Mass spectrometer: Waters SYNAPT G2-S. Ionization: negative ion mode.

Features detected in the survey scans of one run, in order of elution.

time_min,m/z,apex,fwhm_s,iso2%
9.99,201.859,6.3e2,73,-
9.99,432.193,6.2e2,40,-
9.99,510.790,5.4e2,36,-
9.99,714.752,4.5e2,48,-
9.99,526.854,4.4e2,88,-
9.99,528.850,3.9e2,45,-
9.99,824.794,3.6e2,33,-
9.99,828.724,3.1e2,25,-
9.99,236.840,3.0e2,32,-
9.99,172.941,3.0e2,33,-
9.99,376.903,2.9e2,99,-
9.99,830.677,2.0e2,48,-
10.05,306.823,1.4e3,52,-
10.05,101.934,9.8e2,171,-
10.05,249.965,5.5e2,28,-
10.05,562.809,5.1e2,80,-
10.05,578.781,4.5e2,53,-
10.05,135.895,4.1e2,89,-
10.05,646.766,4.0e2,32,-
10.05,778.739,3.3e2,56,-
10.05,134.061,3.1e2,76,-
10.05,202.858,3.1e2,41,-
10.05,594.750,2.9e2,41,-
10.05,322.797,2.5e2,68,-
10.05,678.719,2.3e2,28,-
10.05,321.210,2.3e2,25,-
10.05,574.770,2.2e2,56,-
10.05,706.813,2.1e2,40,-
10.05,271.063,1.7e2,20,-
10.05,724.866,1.6e2,31,-
10.12,128.928,6.6e2,165,-
10.12,280.897,4.8e2,84,-
10.12,238.814,4.7e2,60,-
10.12,584.813,3.0e2,56,-
10.12,638.814,2.6e2,23,-
10.12,223.841,2.5e2,76,-
10.12,284.841,2.1e2,28,-
10.12,453.924,1.9e2,56,-
10.26,416.873,5.7e2,76,-
10.26,332.846,3.9e2,23,-
